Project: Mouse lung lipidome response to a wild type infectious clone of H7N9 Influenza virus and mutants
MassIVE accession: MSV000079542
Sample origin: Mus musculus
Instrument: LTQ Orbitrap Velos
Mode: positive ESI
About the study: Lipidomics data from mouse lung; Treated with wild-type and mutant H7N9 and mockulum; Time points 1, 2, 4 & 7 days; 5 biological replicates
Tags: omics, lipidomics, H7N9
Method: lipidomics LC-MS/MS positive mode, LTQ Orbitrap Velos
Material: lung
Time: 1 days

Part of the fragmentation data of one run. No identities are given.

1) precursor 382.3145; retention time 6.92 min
- major (above 33% of base peak): 103.115; 175.042; 337.291; 364.214
- moderate (8-33%): 301.202; 319.366; 320.140; 322.116; 346.243; 365.210
- minor (below 8%): 98.974; 101.049; 151.167; 207.898; 221.121; 264.111; 283.279; 284.967; 308.334; 323.341; 325.097; 329.391; 336.188; 338.976; 340.135; 347.209; 350.025; 351.938

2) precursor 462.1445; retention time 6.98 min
- major (above 33% of base peak): 445.154
- moderate (8-33%): 399.104; 417.038; 444.065
- minor (below 8%): 332.236; 341.253; 402.000

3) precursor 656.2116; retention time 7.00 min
- major (above 33% of base peak): 355.196; 411.822; 471.285; 558.678; 569.440; 579.284; 593.471; 600.382; 611.361; 637.815; 638.480; 639.435
- moderate (8-33%): 197.223; 279.253; 293.253; 311.252; 387.335; 396.259; 468.472; 469.482; 483.505; 497.359; 498.350; 500.383; 535.490; 551.287; 620.457; 630.100

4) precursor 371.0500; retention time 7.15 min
- major (above 33% of base peak): 241.132; 259.172; 328.975; 353.140; 355.080
- moderate (8-33%): 128.969; 147.047; 195.053; 311.125; 326.255
- minor (below 8%): 111.135; 222.200; 255.126; 269.007; 281.129; 282.704; 289.203; 294.872; 299.222; 310.332; 313.343; 325.291; 327.279; 335.156; 338.982; 342.184; 352.388; 354.364

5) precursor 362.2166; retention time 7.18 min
- major (above 33% of base peak): 99.101; 247.092; 345.147
- moderate (8-33%): 148.968; 265.188
- minor (below 8%): 123.069; 195.145; 205.064; 233.004; 267.247; 281.157; 299.199; 300.201; 303.041; 305.066; 317.348; 318.238; 319.142; 320.934; 322.037; 327.198; 331.275; 346.190

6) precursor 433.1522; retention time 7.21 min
- major (above 33% of base peak): 321.021; 377.108; 387.227; 388.254
- moderate (8-33%): 215.121; 244.954; 279.104; 335.168; 415.201
- minor (below 8%): 147.052; 159.143; 223.033; 226.956; 271.209; 322.953; 369.431; 378.338

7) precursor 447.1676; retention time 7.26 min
- major (above 33% of base peak): 391.105
- moderate (8-33%): 335.043; 447.167
- minor (below 8%): 259.012

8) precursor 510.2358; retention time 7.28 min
- major (above 33% of base peak): 331.129; 377.090; 387.192; 433.152
- moderate (8-33%): 369.181; 409.116; 465.178
- minor (below 8%): 117.010; 147.020; 175.015; 179.046; 181.025; 184.072; 231.077; 275.067; 313.119; 321.027; 347.080; 447.167

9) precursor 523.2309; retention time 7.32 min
- major (above 33% of base peak): 465.186; 504.302; 505.329
- moderate (8-33%): 399.245; 463.257; 479.283
- minor (below 8%): 184.026; 194.212; 282.152; 339.274; 341.099; 352.724; 359.190; 360.114; 383.354; 393.669; 405.318; 425.488; 427.781; 445.165; 447.178; 467.109; 477.384; 478.386; 480.293; 486.716; 487.413; 488.356

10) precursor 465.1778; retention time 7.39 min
- major (above 33% of base peak): 387.229; 433.179
- moderate (8-33%): 409.153; 446.353; 447.315
- minor (below 8%): 331.237; 377.132; 448.195

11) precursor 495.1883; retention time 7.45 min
- major (above 33% of base peak): 313.118; 369.181; 439.126; 495.188
- moderate (8-33%): 127.015; 179.046; 181.025; 195.040; 283.108
- minor (below 8%): 147.116; 175.015; 209.056; 227.046; 255.169; 257.056; 339.170; 383.064

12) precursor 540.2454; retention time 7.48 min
- major (above 33% of base peak): 369.181; 439.126; 495.188
- moderate (8-33%): 313.119
- minor (below 8%): 127.015; 179.046; 181.025; 195.041; 209.056; 283.108; 383.064; 479.214

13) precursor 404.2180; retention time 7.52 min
- major (above 33% of base peak): 341.309; 359.185; 386.193; 387.330
- moderate (8-33%): 169.116; 203.212; 225.176; 290.270; 291.308; 298.980; 301.208; 305.280; 325.286; 330.291; 344.303; 369.248; 372.381
- minor (below 8%): 111.095; 113.141; 139.091; 156.986; 167.063; 229.109; 270.281; 297.285; 307.169; 323.281; 346.149

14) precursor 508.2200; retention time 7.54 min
- major (above 33% of base peak): 463.179
- moderate (8-33%): 122.070; 421.215; 490.471
- minor (below 8%): 123.066; 224.974; 407.267; 419.280; 420.031; 445.145; 447.342; 450.231; 464.180; 465.255; 476.329; 491.337

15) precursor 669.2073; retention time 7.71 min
- major (above 33% of base peak): 484.480; 651.620
- moderate (8-33%): 341.293; 378.343; 483.493; 571.510; 582.209; 592.481; 595.270; 624.822; 633.516; 650.575
- minor (below 8%): 297.264; 437.411; 468.539; 482.650; 485.496; 549.652; 570.691; 591.323; 605.522; 609.053; 609.751; 610.582; 611.429; 626.658; 646.943; 652.251

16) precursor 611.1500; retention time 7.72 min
- major (above 33% of base peak): 355.068; 356.069; 422.998; 555.092; 611.153
- moderate (8-33%): 149.044; 221.083; 222.084; 239.094; 281.050; 282.050; 285.008; 286.007; 299.060; 300.062; 401.984
- minor (below 8%): 147.116; 184.072; 225.041; 239.047; 240.095; 392.987; 400.984; 416.036; 418.993; 419.995; 426.325; 499.027

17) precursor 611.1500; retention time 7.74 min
- major (above 33% of base peak): 355.066; 356.070; 555.186
- moderate (8-33%): 426.364; 593.443
- minor (below 8%): 221.065; 281.105; 282.081; 357.130; 371.160; 372.116; 425.380; 490.187; 556.217; 578.249; 592.764; 594.369

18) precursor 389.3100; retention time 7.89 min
- major (above 33% of base peak): 330.239; 333.126
- moderate (8-33%): 85.021; 144.982; 210.239; 311.198; 312.264; 329.191; 332.115; 344.127; 371.245
- minor (below 8%): 135.093; 146.018; 191.232; 192.200; 227.227; 228.198; 326.197; 331.108; 372.173

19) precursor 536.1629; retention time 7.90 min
- major (above 33% of base peak): 149.044; 281.050; 299.060; 415.035
- moderate (8-33%): 104.107; 167.055; 184.072; 221.083; 223.062; 341.017; 344.975; 359.027
- minor (below 8%): 147.065; 225.042; 239.094; 326.964; 355.068; 476.869; 503.107

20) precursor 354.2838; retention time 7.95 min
- major (above 33% of base peak): 103.081; 175.043; 337.243
- moderate (8-33%): 336.189
- minor (below 8%): 266.971; 309.205; 313.080

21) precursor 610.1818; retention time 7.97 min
- major (above 33% of base peak): 355.068
- moderate (8-33%): 149.044; 221.083; 239.094; 281.050; 285.008; 299.060; 400.983; 415.035; 425.324
- minor (below 8%): 167.054; 184.072; 225.042; 266.998; 344.975; 418.994

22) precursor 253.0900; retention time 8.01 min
- major (above 33% of base peak): 235.186
- moderate (8-33%): 193.076; 195.073; 211.011; 217.261
- minor (below 8%): 81.112; 107.107; 113.095; 121.163; 125.142; 137.126; 141.133; 151.114; 155.200; 169.044; 175.129; 176.923; 179.136; 189.194; 193.771; 197.189; 209.131; 218.242; 221.176; 235.959

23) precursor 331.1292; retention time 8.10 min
- major (above 33% of base peak): 174.987; 231.042; 275.058
- moderate (8-33%): 252.958; 254.922; 271.313
- minor (below 8%): 100.971; 177.053; 181.033; 227.056; 286.228; 295.158; 301.156; 312.304; 314.269

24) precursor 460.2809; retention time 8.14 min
- major (above 33% of base peak): 405.172; 415.278
- moderate (8-33%): 397.239; 442.391; 443.357
- minor (below 8%): 123.108; 179.076; 227.148; 229.154; 295.198; 339.215; 341.290; 369.302; 379.369; 387.203; 390.153; 400.128; 402.226; 416.383; 418.190

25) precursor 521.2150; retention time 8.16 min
- major (above 33% of base peak): 476.194; 502.526; 503.471
- moderate (8-33%): 184.206; 195.079; 241.161; 316.021; 339.078; 370.289; 388.435; 390.311; 391.360; 400.163; 408.964; 412.157; 444.514; 445.543; 447.338; 458.318; 461.092; 463.276; 464.333; 465.238; 475.226; 476.898; 485.164; 504.509; 505.217

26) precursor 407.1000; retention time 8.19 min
- major (above 33% of base peak): 351.027; 389.341
- moderate (8-33%): 362.298
- minor (below 8%): 155.193; 179.147; 211.211; 219.212; 223.082; 239.184; 253.225; 255.146; 265.148; 267.096; 308.252; 311.792; 323.215; 326.201; 343.275; 344.288; 345.233; 347.113; 349.142; 353.331; 361.219; 366.085; 388.402; 390.186; 391.447

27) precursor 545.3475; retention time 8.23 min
- major (above 33% of base peak): 527.450
- moderate (8-33%): 251.072; 269.115; 360.344; 387.279; 392.324; 403.393; 404.466; 447.439; 452.255; 459.202; 482.458; 485.230; 487.195; 489.275; 500.322; 519.939; 528.590
- minor (below 8%): 359.191; 405.362; 416.298; 419.384; 463.801; 464.469; 469.491; 484.345; 502.082; 537.597

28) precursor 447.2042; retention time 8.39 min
- major (above 33% of base peak): 353.193; 391.177
- moderate (8-33%): 289.115; 431.098
- minor (below 8%): 141.052; 273.220; 297.221; 307.226; 335.152; 429.355

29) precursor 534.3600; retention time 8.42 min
- major (above 33% of base peak): 376.173; 377.177; 432.237; 433.239; 474.869; 489.302; 492.879
- moderate (8-33%): 288.908; 300.907; 304.903; 317.910; 322.913; 347.921; 415.854; 433.867; 488.298; 534.359
- minor (below 8%): 114.080; 184.073; 187.964; 245.164; 300.041; 306.915; 375.167; 391.122; 431.851; 475.868; 520.190

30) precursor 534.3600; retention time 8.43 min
- major (above 33% of base peak): 488.371; 489.314
- moderate (8-33%): 432.269; 433.245
- minor (below 8%): 431.264; 487.395; 489.955

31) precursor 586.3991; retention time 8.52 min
- major (above 33% of base peak): 487.295; 568.394
- moderate (8-33%): 184.033; 505.416; 523.443; 526.340; 541.393; 545.291; 569.554
- minor (below 8%): 265.230; 391.425; 431.316; 445.519; 447.383; 463.427; 465.281; 483.759; 486.180; 488.371; 497.464; 499.354; 525.130; 527.383; 528.447; 542.651; 543.377; 556.120; 570.412

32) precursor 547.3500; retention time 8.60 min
- major (above 33% of base peak): 487.329; 502.385; 529.410; 530.386
- moderate (8-33%): 448.378; 488.414; 515.286
- minor (below 8%): 165.019; 176.928; 341.015; 362.252; 367.057; 404.346; 405.327; 441.356; 447.345; 449.356; 460.476; 471.207; 484.445; 489.305; 491.315; 511.012; 512.385; 528.615; 531.259; 532.134; 538.416

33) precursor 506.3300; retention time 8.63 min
- major (above 33% of base peak): 376.173; 377.177; 433.239
- moderate (8-33%): 375.161; 432.237; 489.304
- minor (below 8%): 97.064; 160.954; 292.210; 294.938; 300.723; 319.099; 323.672; 390.926

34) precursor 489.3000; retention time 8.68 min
- major (above 33% of base peak): 376.174; 377.177
- moderate (8-33%): 320.112; 375.171; 432.236; 433.240
- minor (below 8%): 321.113; 473.127

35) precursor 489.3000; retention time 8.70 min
- major (above 33% of base peak): 433.253
- moderate (8-33%): 377.177; 432.286
- minor (below 8%): 376.214; 431.246

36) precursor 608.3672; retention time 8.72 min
- major (above 33% of base peak): 510.474; 563.319; 590.396; 591.477
- moderate (8-33%): 184.004; 265.253; 277.247; 345.219; 392.945; 414.421; 423.369; 448.375; 449.202; 464.834; 466.214; 467.435; 478.256; 509.335; 514.377; 534.582; 545.590; 548.278; 549.377; 550.481; 552.112; 564.184; 572.441; 598.606

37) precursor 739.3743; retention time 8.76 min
- major (above 33% of base peak): 495.814; 545.459; 552.579; 554.587; 641.540; 651.284; 658.641; 676.471; 683.559; 694.200; 721.315
- moderate (8-33%): 337.054; 375.378; 384.749; 455.055; 459.502; 473.393; 531.322; 649.736; 653.496; 654.304; 664.487; 665.726; 686.807; 695.449; 697.401; 708.969; 721.987

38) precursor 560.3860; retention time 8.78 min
- major (above 33% of base peak): 104.107; 184.072
- moderate (8-33%): 375.160; 487.292
- minor (below 8%): 96.981; 125.985; 166.014; 229.795; 229.953; 311.677; 319.042; 319.095; 358.858; 401.971; 415.191; 431.230; 432.217; 494.197; 542.318

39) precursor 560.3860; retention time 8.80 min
- major (above 33% of base peak): 542.360
- moderate (8-33%): 487.427; 515.377; 543.355
- minor (below 8%): 184.069; 258.186; 327.307; 333.291; 379.106; 387.413; 419.404; 431.492; 435.501; 479.409; 486.491; 497.321; 499.499; 516.368; 524.366; 525.362

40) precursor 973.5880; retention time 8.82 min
- major (above 33% of base peak): 375.169; 431.206; 487.277
- moderate (8-33%): 318.956
- minor (below 8%): 263.118; 488.310; 531.414; 917.636; 937.516; 955.639

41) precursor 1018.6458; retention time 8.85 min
- major (above 33% of base peak): 531.375; 532.460; 1018.656
- moderate (8-33%): 253.269; 297.266; 473.967; 599.422; 647.179; 658.771; 678.269; 687.134; 734.269; 848.039; 894.665; 898.367; 899.361; 908.539; 914.488; 918.784; 931.815; 937.456; 959.620; 960.771; 978.388; 986.739; 999.587
- minor (below 8%): 713.308; 743.228

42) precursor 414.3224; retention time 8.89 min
- major (above 33% of base peak): 369.224
- moderate (8-33%): 193.195; 211.171; 355.366
- minor (below 8%): 85.099; 123.132; 137.162; 145.081; 217.182; 235.255; 256.272; 333.234; 337.338; 351.318; 396.345; 397.300

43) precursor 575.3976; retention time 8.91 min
- major (above 33% of base peak): 487.431; 488.429; 529.837; 530.498; 557.424
- moderate (8-33%): 265.186; 267.091; 269.024; 296.266; 311.237; 399.075; 431.462; 432.388; 441.207; 462.355; 486.451; 489.316; 490.287; 512.506; 515.526; 516.761; 517.400; 518.335; 539.385; 540.490; 558.586
- minor (below 8%): 458.292; 477.278

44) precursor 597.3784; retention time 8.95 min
- major (above 33% of base peak): 412.394; 454.514; 476.263; 551.795; 552.478; 579.332; 580.405
- moderate (8-33%): 236.024; 353.921; 355.066; 356.108; 359.393; 416.244; 423.489; 435.295; 478.163; 479.203; 509.295; 513.109; 520.777; 524.616; 537.847; 539.002; 555.301; 561.397; 562.368; 565.703; 569.524

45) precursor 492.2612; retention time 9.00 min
- major (above 33% of base peak): 447.204
- moderate (8-33%): 184.072; 353.186; 391.139

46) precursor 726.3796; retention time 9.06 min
- major (above 33% of base peak): 628.671; 688.353; 690.363; 708.353
- moderate (8-33%): 337.402; 366.198; 368.247; 405.363; 417.911; 423.928; 438.198; 476.239; 515.856; 531.353; 532.380; 541.603; 545.158; 559.480; 585.563; 608.553; 632.353; 645.540; 649.716; 663.393; 668.125; 676.437; 683.443; 711.080

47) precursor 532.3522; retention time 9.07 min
- major (above 33% of base peak): 375.171; 431.233
- moderate (8-33%): 487.295
- minor (below 8%): 319.108; 532.353

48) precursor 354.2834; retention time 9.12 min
- major (above 33% of base peak): 103.036; 175.005; 337.162
- moderate (8-33%): 336.149
- minor (below 8%): 309.148

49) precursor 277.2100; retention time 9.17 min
- major (above 33% of base peak): 149.172; 179.147; 203.078; 221.156; 231.139; 259.167
- moderate (8-33%): 109.125; 121.087; 159.194; 163.171; 165.064; 167.178; 171.211; 175.143; 177.088; 181.134; 195.191; 206.188; 207.130; 217.091; 235.233; 241.233; 249.198; 260.153
- minor (below 8%): 107.136; 145.102; 185.091; 205.015

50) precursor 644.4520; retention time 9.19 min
- major (above 33% of base peak): 627.376
- moderate (8-33%): 283.021; 459.419; 487.309; 552.342; 563.526; 581.438; 585.344; 586.317; 599.503; 600.363; 601.557; 609.288; 626.503; 628.210
- minor (below 8%): 158.063; 184.011; 291.248; 306.286; 329.090; 423.109; 431.317; 465.314; 545.570; 556.486; 559.921; 584.402; 596.073

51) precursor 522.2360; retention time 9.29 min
- major (above 33% of base peak): 449.154; 504.333; 505.217
- moderate (8-33%): 337.267; 466.151
- minor (below 8%): 184.095; 193.133; 281.050; 401.224; 437.241; 450.222; 459.258; 461.276; 462.132; 464.752; 467.298; 471.543; 476.545; 477.338; 478.265; 487.274; 503.302; 505.975; 513.777
